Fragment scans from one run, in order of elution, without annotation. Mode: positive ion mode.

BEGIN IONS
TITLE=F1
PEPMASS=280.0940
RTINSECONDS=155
92.049 37
93.055 5
95.060 6
108.044 63
109.047 6
110.060 6
122.071 8
124.087 100
125.089 8
156.012 44
186.033 13
204.044 56
205.047 6
213.114 19
END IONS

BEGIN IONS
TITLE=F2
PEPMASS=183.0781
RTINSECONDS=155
100.990 44
119.001 63
126.043 20
137.012 36
139.052 37
143.001 28
145.018 29
161.014 17
161.065 46
163.028 100
174.984 33
176.981 17
179.069 16
181.039 62
END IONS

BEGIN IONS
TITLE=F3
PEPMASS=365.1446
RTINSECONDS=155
207.053 5
233.071 4
243.056 3
251.082 7
261.067 4
275.116 4
277.096 4
305.156 26
317.038 3
321.124 3
335.051 13
347.168 11
353.058 11
363.162 100
END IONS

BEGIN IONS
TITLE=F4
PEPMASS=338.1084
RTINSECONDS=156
161.066 54
167.073 20
175.030 19
178.087 21
183.080 98
197.012 26
215.025 27
217.077 44
258.968 53
261.063 42
279.097 27
294.918 57
312.932 53
338.106 100
END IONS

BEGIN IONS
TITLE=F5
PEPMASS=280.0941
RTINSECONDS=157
92.049 37
93.054 4
95.060 5
108.044 62
110.060 6
122.071 8
124.087 100
125.072 5
125.089 8
156.012 43
186.033 13
204.044 58
205.047 6
213.114 19
END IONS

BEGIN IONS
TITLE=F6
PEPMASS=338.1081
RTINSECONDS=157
147.051 14
161.064 16
181.045 13
183.040 19
183.080 51
217.075 23
243.059 15
258.958 21
261.063 26
279.090 13
294.917 27
312.932 26
336.182 23
338.108 100
END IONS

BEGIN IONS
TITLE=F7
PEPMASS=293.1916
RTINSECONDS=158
81.070 27
84.080 13
95.084 9
99.044 8
101.023 10
102.092 82
123.117 45
145.050 72
193.139 8
202.108 100
203.113 10
215.025 11
217.076 7
258.961 12
END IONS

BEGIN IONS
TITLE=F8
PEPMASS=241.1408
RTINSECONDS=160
105.033 18
111.032 13
125.072 12
126.055 100
127.059 15
171.033 14
181.053 16
199.064 19
215.022 21
215.059 20
217.074 60
225.042 19
233.066 17
241.141 75
END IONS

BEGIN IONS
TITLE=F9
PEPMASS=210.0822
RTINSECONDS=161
84.958 23
95.048 12
105.034 25
133.981 10
138.963 18
142.985 14
149.060 21
151.063 100
156.976 28
164.069 12
174.985 87
184.969 39
198.052 10
208.134 74
END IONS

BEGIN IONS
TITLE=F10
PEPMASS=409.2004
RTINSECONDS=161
199.064 2
217.074 4
243.055 5
261.064 7
307.120 2
325.132 6
343.145 5
347.169 3
361.156 2
391.194 74
392.198 19
393.199 4
407.188 20
409.199 100
END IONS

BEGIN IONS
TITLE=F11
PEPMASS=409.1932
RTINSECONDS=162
203.054 5
229.121 5
261.064 2
323.115 2
325.135 4
343.142 5
345.186 2
347.164 2
361.152 3
370.885 2
391.193 80
392.197 13
407.189 29
409.194 100
END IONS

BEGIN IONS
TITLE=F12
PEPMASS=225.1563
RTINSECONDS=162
95.060 6
96.068 24
109.076 15
110.082 4
123.089 3
156.975 4
165.139 4
174.986 14
176.981 3
179.155 34
180.157 3
184.970 10
207.149 100
208.154 11
END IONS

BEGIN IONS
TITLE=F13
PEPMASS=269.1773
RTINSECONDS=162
81.070 11
105.032 13
135.080 11
145.050 32
177.140 13
202.107 36
205.170 24
209.110 13
215.023 15
233.165 89
251.141 13
251.176 100
267.120 24
267.157 41
END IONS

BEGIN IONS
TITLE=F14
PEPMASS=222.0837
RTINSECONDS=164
95.058 5
95.086 5
96.069 16
98.975 14
105.044 4
105.071 6
106.066 7
109.075 12
116.985 11
174.985 8
179.155 26
204.138 21
207.149 100
208.155 4
END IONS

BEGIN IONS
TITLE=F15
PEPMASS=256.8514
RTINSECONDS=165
79.055 6
81.070 20
84.081 14
95.085 8
99.044 5
101.023 7
102.091 100
103.095 7
123.117 49
128.106 9
145.049 33
202.108 39
234.951 26
252.953 9
END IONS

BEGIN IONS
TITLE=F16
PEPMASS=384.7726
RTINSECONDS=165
84.079 10
95.085 23
102.091 100
123.081 24
123.117 31
128.107 10
135.116 10
145.049 13
149.096 20
189.128 13
202.108 42
207.140 29
383.162 11
383.208 13
END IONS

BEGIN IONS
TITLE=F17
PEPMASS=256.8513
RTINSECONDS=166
81.070 42
84.080 23
95.086 12
102.091 100
123.117 40
128.106 11
145.051 39
198.927 7
202.108 39
215.020 9
233.069 12
234.952 52
235.950 8
252.957 14
END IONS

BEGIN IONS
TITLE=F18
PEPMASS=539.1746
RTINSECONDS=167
265.142 1
279.119 1
281.137 3
283.111 2
283.152 11
284.154 1
315.077 1
337.105 6
338.109 1
419.223 8
420.231 2
437.236 1
439.236 1
539.173 100
END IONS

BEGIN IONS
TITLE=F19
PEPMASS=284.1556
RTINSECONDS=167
84.960 7
107.049 5
151.075 5
153.055 5
163.077 6
167.070 19
172.060 8
215.019 7
215.059 11
233.069 17
247.137 5
265.142 100
266.144 30
284.156 33
END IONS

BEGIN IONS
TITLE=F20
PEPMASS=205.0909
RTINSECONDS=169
100.991 41
113.036 15
119.002 45
126.044 33
137.012 29
139.052 56
145.018 45
148.058 25
161.065 58
163.028 100
181.038 65
183.077 27
189.045 36
205.091 13
END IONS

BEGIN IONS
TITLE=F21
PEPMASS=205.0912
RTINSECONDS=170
84.960 15
100.991 45
119.002 40
126.044 28
137.012 33
139.052 42
145.017 47
148.058 20
161.066 45
163.028 100
174.984 19
181.038 69
183.078 30
189.044 30
END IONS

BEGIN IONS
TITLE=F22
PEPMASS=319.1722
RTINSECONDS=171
105.035 4
120.083 3
149.060 7
181.051 5
197.043 3
205.093 12
215.057 4
217.072 3
217.096 3
221.094 3
229.075 3
233.070 14
243.079 3
319.173 100
END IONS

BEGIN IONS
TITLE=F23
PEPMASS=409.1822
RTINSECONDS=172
102.092 1
349.183 29
350.186 4
391.195 2
407.188 100
409.185 16
END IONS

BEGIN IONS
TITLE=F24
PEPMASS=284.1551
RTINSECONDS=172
133.026 4
145.049 5
151.043 5
202.108 5
215.060 5
217.073 6
223.031 4
233.071 7
244.085 4
247.139 5
265.142 100
266.144 20
282.142 6
284.155 29
END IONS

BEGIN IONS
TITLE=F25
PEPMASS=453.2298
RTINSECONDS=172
149.059 2
181.050 3
239.125 2
251.126 2
265.107 2
267.155 3
389.215 3
391.197 4
409.176 4
435.218 67
436.222 15
437.232 2
451.214 47
453.230 100
END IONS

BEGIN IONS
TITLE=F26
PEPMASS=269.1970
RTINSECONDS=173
70.065 100
84.960 8
105.035 12
112.087 34
159.032 8
177.043 18
191.118 20
195.054 26
209.038 7
215.022 8
233.168 7
251.176 10
267.123 15
267.156 35
END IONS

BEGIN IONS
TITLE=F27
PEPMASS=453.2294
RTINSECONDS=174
149.060 6
181.050 5
233.076 3
251.125 3
265.137 3
267.157 3
283.155 5
389.216 3
391.196 7
435.219 64
436.219 14
437.224 3
451.214 87
453.230 100
END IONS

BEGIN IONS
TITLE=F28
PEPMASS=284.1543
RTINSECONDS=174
98.976 4
137.058 4
195.055 5
215.026 7
223.028 8
233.069 5
241.033 7
244.937 5
247.132 4
265.140 100
265.191 9
266.144 22
282.141 9
284.156 25
END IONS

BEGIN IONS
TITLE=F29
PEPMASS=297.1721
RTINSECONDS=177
102.091 30
123.117 18
145.049 20
191.153 26
202.106 24
213.044 38
216.124 15
231.054 100
237.159 21
249.064 64
261.159 21
279.171 35
295.152 20
297.174 54
END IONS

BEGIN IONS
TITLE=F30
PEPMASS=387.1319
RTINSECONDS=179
175.029 2
189.044 2
193.039 4
195.033 8
213.043 35
214.047 3
227.105 2
231.054 100
232.058 9
249.064 90
250.067 7
267.075 3
385.229 4
387.133 5
END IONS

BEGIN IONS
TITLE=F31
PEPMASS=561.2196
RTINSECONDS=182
213.042 14
231.053 41
235.086 7
249.065 100
250.067 11
277.104 6
283.154 7
325.163 9
337.103 52
338.109 11
387.132 58
388.136 14
399.168 13
401.149 14
END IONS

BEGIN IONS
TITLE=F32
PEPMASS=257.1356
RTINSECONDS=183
105.033 18
151.020 6
179.004 7
181.053 9
197.009 7
199.064 40
215.023 19
217.075 100
218.081 7
231.052 7
233.068 15
234.951 20
235.085 65
257.137 17
END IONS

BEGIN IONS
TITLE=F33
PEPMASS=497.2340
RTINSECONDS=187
181.048 1
227.125 1
249.115 1
267.156 2
291.119 3
293.137 1
295.151 2
337.106 1
437.234 11
438.239 2
495.239 100
497.235 47
END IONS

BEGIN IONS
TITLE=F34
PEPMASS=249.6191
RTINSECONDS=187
100.991 29
119.001 27
139.051 26
145.016 36
161.064 59
163.028 79
181.038 64
183.078 37
189.045 34
205.089 28
207.054 100
227.104 36
233.070 49
233.165 24
END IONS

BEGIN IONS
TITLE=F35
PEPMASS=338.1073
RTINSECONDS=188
161.107 89
167.071 73
175.122 54
177.138 67
181.050 95
191.083 50
197.007 34
233.072 38
258.961 43
277.193 46
320.196 85
323.195 71
336.154 38
338.108 100
END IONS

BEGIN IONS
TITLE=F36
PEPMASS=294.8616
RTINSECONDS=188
81.070 34
84.081 25
99.044 21
102.091 80
123.117 45
145.049 84
159.065 32
202.106 100
215.024 22
216.124 48
277.191 16
279.048 17
279.166 22
293.133 24
END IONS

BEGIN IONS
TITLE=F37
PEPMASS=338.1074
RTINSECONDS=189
105.033 47
181.049 100
197.012 39
215.022 44
232.071 40
233.072 37
234.083 38
257.036 30
258.961 32
277.194 36
294.916 60
312.928 43
323.193 47
338.106 84
END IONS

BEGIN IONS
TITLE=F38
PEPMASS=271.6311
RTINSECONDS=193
119.001 21
139.051 20
145.017 26
161.064 48
163.028 61
181.039 50
183.078 27
189.044 26
207.054 100
225.063 18
227.105 30
233.069 49
249.117 39
251.079 94
END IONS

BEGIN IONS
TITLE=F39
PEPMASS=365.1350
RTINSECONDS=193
167.069 22
215.024 9
247.086 16
257.070 8
258.078 8
275.079 14
275.113 8
345.180 12
349.159 14
349.198 10
351.213 9
363.142 11
363.183 12
365.136 100
END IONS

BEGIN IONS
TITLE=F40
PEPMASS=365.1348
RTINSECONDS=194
167.070 20
181.048 13
214.090 10
223.089 10
229.071 10
247.085 21
249.083 8
251.089 8
275.078 10
301.099 8
349.162 16
349.200 9
363.182 21
365.138 100
END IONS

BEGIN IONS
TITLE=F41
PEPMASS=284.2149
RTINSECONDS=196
70.065 100
71.068 5
98.976 3
110.975 3
112.087 22
153.054 2
171.065 2
181.049 21
182.052 4
200.000 3
219.014 2
233.094 2
237.027 7
265.141 5
END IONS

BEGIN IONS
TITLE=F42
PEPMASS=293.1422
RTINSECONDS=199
139.052 20
161.066 23
163.027 27
179.001 24
181.045 22
185.085 23
197.011 65
207.053 65
215.023 93
233.069 31
251.078 47
277.096 39
291.119 21
293.139 100
END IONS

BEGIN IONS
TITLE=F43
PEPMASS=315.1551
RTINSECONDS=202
105.033 34
149.059 99
161.065 21
163.027 22
181.042 18
196.084 16
207.053 50
218.098 16
233.069 34
251.079 54
271.130 15
277.095 40
293.142 36
315.156 100
END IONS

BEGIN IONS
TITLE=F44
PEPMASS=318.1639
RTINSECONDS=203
105.033 49
149.058 100
150.063 47
181.047 83
207.053 59
227.057 36
229.146 33
245.070 36
251.080 48
252.081 25
252.195 29
270.206 27
277.094 26
315.657 57
END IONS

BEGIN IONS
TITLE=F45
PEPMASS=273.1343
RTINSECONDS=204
81.070 9
133.059 8
142.064 36
151.069 100
160.075 72
171.032 8
185.048 18
189.044 13
203.058 29
221.068 9
227.057 22
234.951 10
245.069 39
263.080 22
END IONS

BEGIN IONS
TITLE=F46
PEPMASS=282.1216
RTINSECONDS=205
97.101 13
125.095 20
153.023 6
171.032 12
171.101 7
189.043 22
189.111 8
209.048 13
227.059 47
227.127 15
245.069 100
245.138 9
246.073 8
263.079 52
END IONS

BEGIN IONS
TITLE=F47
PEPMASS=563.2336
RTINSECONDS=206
227.059 4
245.069 14
246.071 2
247.092 4
263.079 25
264.082 3
267.156 3
301.095 38
302.098 6
319.105 100
320.108 15
321.111 3
337.106 3
563.234 7
END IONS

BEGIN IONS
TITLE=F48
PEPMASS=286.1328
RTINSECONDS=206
125.059 25
135.023 17
189.034 13
213.069 14
217.075 22
223.054 13
227.058 15
229.089 22
231.080 37
245.066 30
249.088 25
257.095 100
258.099 20
286.134 41
END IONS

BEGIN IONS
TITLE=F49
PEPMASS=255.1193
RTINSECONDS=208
98.975 21
138.115 25
139.122 15
151.122 16
153.139 32
207.185 35
211.105 32
217.073 19
229.074 16
234.952 34
235.181 100
236.185 19
247.086 24
253.190 67
END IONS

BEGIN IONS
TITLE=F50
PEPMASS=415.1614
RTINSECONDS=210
171.032 3
173.059 2
189.043 5
207.054 2
209.048 8
227.059 35
228.062 3
245.069 96
246.073 9
263.079 100
264.083 10
265.081 2
281.089 6
415.162 7
END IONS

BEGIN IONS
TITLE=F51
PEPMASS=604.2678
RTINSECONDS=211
227.058 8
245.069 28
246.072 3
263.079 53
264.083 5
265.082 1
281.090 4
415.162 100
416.165 20
417.166 4
419.155 1
433.172 5
END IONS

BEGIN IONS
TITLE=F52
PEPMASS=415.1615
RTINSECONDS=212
171.033 3
189.042 6
207.053 2
209.047 7
227.058 36
228.062 4
245.069 100
246.072 11
247.073 2
263.079 99
264.082 11
265.082 2
281.089 7
415.162 6
END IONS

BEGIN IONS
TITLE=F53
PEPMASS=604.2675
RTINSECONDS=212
227.058 9
233.075 1
245.069 31
246.072 3
263.079 67
264.082 6
265.082 1
281.089 4
415.162 100
416.165 19
417.166 4
419.155 1
433.172 5
END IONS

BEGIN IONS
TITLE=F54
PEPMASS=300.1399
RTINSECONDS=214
98.975 10
107.048 100
108.051 10
109.102 12
133.064 12
158.997 12
177.008 12
209.115 17
213.078 12
227.057 16
231.089 30
245.069 25
249.102 29
263.078 21
END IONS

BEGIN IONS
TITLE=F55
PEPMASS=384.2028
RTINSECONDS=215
89.059 9
107.049 20
133.085 7
158.995 6
177.007 6
207.054 6
231.090 6
249.100 10
251.081 8
277.095 6
381.194 7
381.696 22
382.194 11
384.203 100
END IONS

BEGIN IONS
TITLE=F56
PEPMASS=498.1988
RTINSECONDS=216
107.048 100
108.052 8
133.064 18
147.080 9
158.996 18
177.007 17
185.047 22
187.111 18
259.092 9
268.095 66
281.152 11
291.090 18
309.099 11
355.120 14
END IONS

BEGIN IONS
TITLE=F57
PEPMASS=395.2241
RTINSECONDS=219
89.059 95
124.085 15
133.084 100
137.060 14
144.076 14
163.074 14
177.111 29
204.042 19
204.102 17
221.132 16
375.173 15
379.216 14
393.187 64
393.221 47
END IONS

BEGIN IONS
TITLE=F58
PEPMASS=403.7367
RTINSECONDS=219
89.059 84
105.033 56
133.085 71
151.037 42
177.112 45
196.084 49
207.053 59
218.098 70
233.073 90
240.109 38
251.079 100
262.125 41
277.093 63
381.193 69
END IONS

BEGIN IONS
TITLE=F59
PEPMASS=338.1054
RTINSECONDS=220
105.032 51
149.059 17
160.991 13
163.028 11
179.000 34
197.011 63
207.051 12
215.021 100
230.069 43
231.071 11
267.053 32
285.062 50
286.066 12
336.210 12
END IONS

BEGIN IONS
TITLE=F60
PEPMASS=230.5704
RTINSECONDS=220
77.038 9
95.048 10
105.033 66
106.036 7
117.000 5
119.001 4
149.059 22
160.990 20
163.027 8
179.001 44
197.011 75
198.014 7
215.021 100
216.025 9
END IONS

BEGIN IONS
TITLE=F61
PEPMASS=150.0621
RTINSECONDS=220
77.038 22
78.042 2
95.048 26
96.051 2
105.034 100
106.037 10
150.063 2
END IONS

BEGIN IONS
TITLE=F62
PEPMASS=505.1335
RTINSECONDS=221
160.990 7
179.001 17
197.011 32
215.021 50
216.025 4
249.042 12
267.052 68
268.056 9
285.062 100
286.066 14
295.047 89
296.050 13
313.057 81
314.061 11
END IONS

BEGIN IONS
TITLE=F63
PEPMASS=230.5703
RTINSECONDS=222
77.038 9
95.048 11
105.033 77
106.036 7
117.001 5
145.016 5
149.059 24
160.990 21
163.027 9
179.000 45
197.011 75
198.015 8
215.021 100
216.025 9
END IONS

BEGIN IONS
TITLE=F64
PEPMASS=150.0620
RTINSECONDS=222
77.038 22
78.041 1
95.048 27
96.052 2
105.034 100
106.037 10
150.063 2
END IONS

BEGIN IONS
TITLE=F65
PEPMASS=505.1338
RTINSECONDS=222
160.990 7
179.000 18
181.046 4
197.011 30
215.021 51
249.043 12
267.052 64
268.056 8
285.063 100
286.066 14
295.047 86
296.050 12
313.057 76
314.060 12
END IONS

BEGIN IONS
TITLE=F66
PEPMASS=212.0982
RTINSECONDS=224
77.038 6
95.048 10
105.033 100
106.036 11
149.059 46
150.062 7
END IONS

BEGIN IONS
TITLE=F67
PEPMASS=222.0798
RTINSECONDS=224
77.038 14
95.048 11
105.033 100
106.036 10
119.034 7
137.045 9
147.048 8
149.058 18
163.023 15
181.033 32
199.044 91
200.046 15
201.040 13
215.022 10
END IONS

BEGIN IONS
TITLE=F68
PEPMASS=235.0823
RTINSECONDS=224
77.040 5
95.048 9
105.034 32
145.015 7
150.984 7
163.025 9
168.993 7
181.037 5
182.989 5
197.011 12
215.022 15
223.007 6
233.077 100
235.085 5
END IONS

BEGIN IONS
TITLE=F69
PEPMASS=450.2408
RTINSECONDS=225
89.060 4
133.085 7
144.076 2
177.111 4
207.052 3
233.076 4
251.078 4
277.094 2
301.092 2
425.217 3
447.233 28
447.735 18
448.235 8
450.241 100
END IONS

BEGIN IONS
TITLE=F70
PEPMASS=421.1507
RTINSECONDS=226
149.058 10
181.051 8
197.009 7
211.064 13
215.023 8
229.074 36
233.076 8
247.084 100
248.087 11
301.091 7
419.166 6
419.208 9
419.250 9
421.155 16
END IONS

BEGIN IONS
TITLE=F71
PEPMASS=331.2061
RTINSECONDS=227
105.032 5
149.059 11
150.061 1
211.062 1
229.073 6
243.159 2
247.083 9
257.106 2
273.100 2
283.081 2
301.095 4
319.107 2
329.190 5
331.207 100
END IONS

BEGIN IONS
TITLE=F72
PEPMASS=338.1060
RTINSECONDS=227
105.034 45
151.039 37
197.012 37
215.024 67
221.076 42
247.081 35
257.104 23
301.095 47
318.207 35
319.184 32
321.214 100
336.182 78
336.214 38
338.108 64
END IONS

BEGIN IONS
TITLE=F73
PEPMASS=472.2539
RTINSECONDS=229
89.059 5
133.085 5
144.076 4
177.111 3
233.075 8
261.104 3
265.140 6
277.093 5
301.094 3
447.232 3
469.246 20
469.746 12
470.244 6
472.254 100
END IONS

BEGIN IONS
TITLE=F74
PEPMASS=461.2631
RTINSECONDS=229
89.059 30
133.085 33
149.059 27
177.109 20
233.076 100
249.144 25
251.128 19
251.157 36
257.066 25
261.100 26
275.078 32
321.162 25
339.167 24
459.247 30
END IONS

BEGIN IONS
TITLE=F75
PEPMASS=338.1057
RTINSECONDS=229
105.033 28
179.000 28
197.011 41
215.021 100
221.077 35
275.081 24
285.065 24
293.151 27
318.202 21
321.055 16
321.214 24
335.182 27
336.186 88
338.103 56
END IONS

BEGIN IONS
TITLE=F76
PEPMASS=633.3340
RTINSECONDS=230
89.058 2
133.085 4
321.167 5
323.144 8
323.180 3
333.061 3
335.182 2
337.104 3
437.232 2
630.324 28
630.827 16
631.327 7
631.828 4
633.333 100
END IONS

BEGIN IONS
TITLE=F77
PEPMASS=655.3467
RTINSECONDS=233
89.058 3
133.086 2
277.102 1
311.079 3
337.102 6
338.107 6
349.182 1
437.230 1
461.168 2
652.338 25
652.839 16
653.343 8
653.841 3
655.346 100
END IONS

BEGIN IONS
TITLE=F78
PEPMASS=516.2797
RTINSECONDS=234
89.060 3
133.085 3
135.115 2
144.076 2
177.111 3
193.156 2
211.167 2
233.074 2
277.099 2
305.134 2
513.270 11
513.773 6
514.273 4
516.279 100
END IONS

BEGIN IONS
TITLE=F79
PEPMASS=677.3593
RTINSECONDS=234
89.059 2
133.084 2
335.180 3
337.103 4
351.211 5
365.133 8
365.192 2
437.231 3
481.259 2
674.350 30
674.852 19
675.353 9
675.855 4
677.359 100
END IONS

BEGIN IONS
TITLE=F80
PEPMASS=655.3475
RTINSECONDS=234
89.059 7
133.085 10
323.144 15
335.181 9
337.102 100
338.106 52
339.153 43
340.159 11
351.212 8
352.217 8
652.335 22
652.839 10
653.350 11
655.345 71
END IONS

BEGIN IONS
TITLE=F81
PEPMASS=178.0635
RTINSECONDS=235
77.037 4
91.054 6
95.047 5
105.042 9
105.069 4
106.038 5
107.048 100
115.006 4
132.080 4
134.098 3
145.012 3
151.010 4
163.006 12
174.984 6
END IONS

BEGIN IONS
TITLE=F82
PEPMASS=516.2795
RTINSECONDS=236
89.059 14
133.084 24
193.158 16
211.169 20
233.075 19
277.097 14
305.134 90
306.141 12
307.154 12
318.167 64
319.168 9
513.268 17
514.239 24
516.280 100
END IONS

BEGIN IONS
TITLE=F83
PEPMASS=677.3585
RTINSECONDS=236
89.059 10
133.085 16
181.049 19
323.143 16
335.178 10
337.102 35
363.171 11
365.133 68
365.191 15
366.138 13
367.204 11
674.349 21
674.851 18
677.357 100
END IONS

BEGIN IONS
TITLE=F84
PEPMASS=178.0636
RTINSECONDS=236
77.038 7
82.979 3
91.054 4
95.049 5
105.001 3
105.044 10
107.048 100
108.047 4
121.089 7
133.065 4
149.008 3
163.007 10
174.986 5
175.025 5
END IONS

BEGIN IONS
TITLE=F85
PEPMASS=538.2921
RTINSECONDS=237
89.058 4
133.085 5
177.111 4
225.108 2
277.094 4
283.085 2
301.095 3
323.143 2
337.102 5
339.155 2
535.285 14
535.784 4
536.283 4
538.293 100
END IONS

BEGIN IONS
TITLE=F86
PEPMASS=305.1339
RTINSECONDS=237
105.033 8
162.092 5
179.000 11
180.101 8
197.010 17
215.022 24
217.074 5
241.074 15
259.082 18
277.094 16
287.175 8
290.211 10
303.152 6
305.135 100
END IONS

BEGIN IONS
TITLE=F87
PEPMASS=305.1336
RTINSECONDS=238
185.048 6
197.010 10
203.057 7
215.022 12
229.075 6
241.074 12
243.099 7
247.087 6
259.084 30
261.098 11
277.095 16
290.206 7
303.202 5
305.134 100
END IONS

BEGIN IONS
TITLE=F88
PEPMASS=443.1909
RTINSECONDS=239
203.056 4
233.076 30
234.083 4
237.107 6
241.073 25
259.083 70
260.087 8
277.094 100
278.098 12
295.104 8
441.204 6
441.243 10
441.290 5
443.194 9
END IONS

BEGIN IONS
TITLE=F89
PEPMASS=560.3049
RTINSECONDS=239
89.059 4
133.085 6
144.076 4
166.089 3
177.111 4
249.146 2
259.081 2
277.093 5
335.182 3
337.102 14
557.295 11
557.797 7
558.297 4
560.306 100
END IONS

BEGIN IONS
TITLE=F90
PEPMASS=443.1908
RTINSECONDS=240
128.069 7
180.102 7
233.077 100
234.080 10
243.087 14
259.084 11
261.100 22
383.167 6
428.313 17
430.330 8
440.239 7
441.211 12
441.243 17
441.292 8
END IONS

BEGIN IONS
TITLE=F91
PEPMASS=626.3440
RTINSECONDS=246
89.058 6
133.085 9
144.076 7
177.110 6
337.102 8
468.246 10
541.003 4
593.326 8
622.018 4
623.025 60
623.338 11
624.024 16
624.332 6
626.344 100
END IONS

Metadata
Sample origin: Homo sapiens
Instrument: impact
Method: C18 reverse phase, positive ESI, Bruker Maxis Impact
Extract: methanol-water (1:1)
Clinical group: type 1 diabetes
Material: feces
Dataset: SEED Grants - - Fecal
